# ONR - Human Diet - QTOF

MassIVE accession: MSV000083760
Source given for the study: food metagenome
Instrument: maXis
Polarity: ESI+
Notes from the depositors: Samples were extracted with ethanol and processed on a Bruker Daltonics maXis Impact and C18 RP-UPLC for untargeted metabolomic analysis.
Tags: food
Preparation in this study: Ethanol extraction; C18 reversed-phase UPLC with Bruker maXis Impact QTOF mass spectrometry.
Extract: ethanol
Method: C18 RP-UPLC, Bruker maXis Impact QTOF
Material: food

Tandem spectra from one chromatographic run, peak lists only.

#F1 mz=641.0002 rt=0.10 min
[602.0228,100]
[603.0213,33]

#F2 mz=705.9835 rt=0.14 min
[602.0240,17]
[644.0103,100]
[645.0081,14]
[685.9788,5]
[705.9865,41]

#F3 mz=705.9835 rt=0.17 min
[84.9602,4]
[602.0188,16]
[603.0155,5]
[622.0220,4]
[644.0108,100]
[645.0185,9]
[705.9840,33]

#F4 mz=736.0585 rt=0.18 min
[115.0362,17]
[131.0024,17]
[367.0041,5]
[377.0176,8]
[602.0215,6]
[622.0295,46]
[623.0314,9]
[644.0092,100]
[645.0105,11]
[646.0208,4]

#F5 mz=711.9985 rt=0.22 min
[203.0533,13]
[267.0448,16]
[365.1057,100]
[366.1099,50]
[367.1145,57]
[429.0981,22]
[527.1599,56]
[528.1624,12]
[591.1517,17]
[689.2113,18]

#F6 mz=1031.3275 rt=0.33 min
[353.0920,5]
[365.1069,11]
[515.1436,3]
[524.1517,4]
[527.1590,13]
[528.1613,2]
[686.2048,3]
[689.2115,100]
[690.2142,29]
[691.2146,8]

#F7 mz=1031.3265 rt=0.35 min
[353.0941,4]
[365.1053,10]
[366.1074,2]
[524.1485,2]
[527.1588,16]
[528.1647,3]
[686.2074,3]
[689.2115,100]
[690.2137,29]
[691.2133,7]

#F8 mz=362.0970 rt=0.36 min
[85.0289,6]
[127.0384,9]
[158.9971,8]
[185.0426,31]
[191.0394,9]
[200.0442,7]
[201.0078,6]
[203.0523,100]
[219.0178,7]
[261.0293,10]

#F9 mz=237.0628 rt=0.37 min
[98.9762,41]
[110.9752,33]
[128.9861,15]
[131.0019,100]
[149.0130,58]
[158.9967,18]
[167.0223,15]
[170.9974,26]
[191.0231,31]
[201.0077,18]

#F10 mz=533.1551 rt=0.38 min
[145.0483,18]
[182.0346,33]
[191.0390,75]
[200.0445,78]
[209.0477,22]
[261.0283,20]
[272.0662,61]
[279.0376,20]
[281.0712,100]
[362.0996,17]

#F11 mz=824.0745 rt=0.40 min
[203.0527,100]
[204.0569,8]
[205.0569,3]
[365.1045,14]
[644.0101,39]
[645.0126,5]

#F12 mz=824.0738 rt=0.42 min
[203.0528,100]
[204.0560,7]
[365.1044,12]
[644.0104,34]
[645.0119,4]

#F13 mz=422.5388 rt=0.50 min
[98.9759,22]
[131.0014,100]
[149.0127,34]
[158.9983,13]
[167.0251,21]
[185.0428,19]
[201.0089,10]
[203.0526,37]
[261.0309,11]
[365.1060,87]

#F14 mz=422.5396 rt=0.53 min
[82.9821,10]
[112.9912,25]
[131.0011,100]
[149.0116,43]
[167.0215,10]
[203.0520,50]
[219.0152,11]
[243.0165,10]
[365.1036,96]
[366.1087,11]

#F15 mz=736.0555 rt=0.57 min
[115.0376,9]
[131.0013,8]
[149.0122,5]
[277.0015,3]
[365.0986,3]
[377.0189,4]
[622.0295,15]
[623.0301,3]
[644.0107,100]
[645.0100,13]

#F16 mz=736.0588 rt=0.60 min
[115.0359,10]
[131.0018,8]
[365.1047,5]
[602.0184,4]
[622.0329,18]
[623.0227,4]
[624.0358,4]
[644.0094,100]
[645.0176,16]
[646.0098,4]

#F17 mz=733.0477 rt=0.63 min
[115.0364,10]
[131.0011,9]
[365.1037,6]
[366.1119,3]
[377.0150,4]
[602.0234,5]
[622.0324,25]
[623.0253,5]
[644.0104,100]
[645.0139,12]

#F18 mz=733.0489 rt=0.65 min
[115.0362,10]
[131.0014,13]
[149.0129,7]
[167.0239,4]
[365.1070,6]
[377.0135,10]
[602.0193,5]
[622.0242,25]
[644.0085,100]
[645.0132,13]

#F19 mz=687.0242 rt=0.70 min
[347.0909,40]
[376.5113,57]
[602.0279,38]
[622.0307,100]

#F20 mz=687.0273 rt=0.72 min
[163.0589,48]
[365.1097,81]
[527.1621,26]
[602.0070,31]
[622.0323,100]

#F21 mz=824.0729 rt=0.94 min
[185.0418,3]
[203.0526,100]
[204.0569,6]
[365.1051,10]
[622.0206,4]
[643.9502,3]
[644.0093,43]
[645.0071,5]
[646.0072,3]

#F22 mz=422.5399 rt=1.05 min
[98.9767,9]
[112.9907,8]
[131.0017,100]
[149.0123,45]
[167.0241,7]
[274.9370,7]
[331.9616,9]
[365.1054,17]
[373.9683,8]
[393.9685,8]

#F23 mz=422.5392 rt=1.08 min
[131.0014,100]
[149.0114,55]
[151.0065,9]
[158.9980,10]
[167.0240,21]
[365.1084,18]
[393.9778,14]

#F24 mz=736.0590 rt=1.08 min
[115.0367,12]
[131.0016,16]
[149.0130,8]
[167.0264,5]
[377.0157,9]
[602.0330,4]
[622.0269,39]
[623.0319,5]
[644.0103,100]
[645.0130,17]

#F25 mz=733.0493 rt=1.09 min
[115.0372,15]
[131.0021,9]
[149.0137,7]
[167.0187,2]
[377.0186,8]
[602.0200,3]
[622.0276,26]
[623.0316,6]
[644.0098,100]
[645.0134,14]

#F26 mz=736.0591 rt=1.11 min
[115.0379,6]
[131.0018,16]
[149.0125,9]
[167.0242,3]
[377.0153,10]
[622.0279,32]
[623.0341,5]
[644.0100,100]
[645.0106,17]
[646.0082,4]

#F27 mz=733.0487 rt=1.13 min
[115.0371,10]
[131.0011,11]
[149.0120,5]
[377.0226,7]
[602.0179,5]
[622.0301,37]
[623.0379,4]
[644.0116,100]
[645.0248,6]
[646.0108,3]

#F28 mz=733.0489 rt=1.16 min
[115.0371,14]
[131.0013,11]
[149.0126,4]
[167.0193,2]
[377.0161,12]
[602.0196,2]
[622.0276,28]
[623.0292,4]
[644.0095,100]
[645.0187,9]

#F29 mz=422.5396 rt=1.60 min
[98.9767,15]
[112.9914,9]
[131.0016,100]
[149.0143,46]
[311.9444,9]
[395.9702,9]

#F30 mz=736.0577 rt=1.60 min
[115.0371,12]
[131.0013,13]
[149.0122,5]
[377.0142,12]
[386.0221,4]
[602.0246,3]
[622.0324,27]
[623.0328,5]
[644.0111,100]
[645.0167,14]
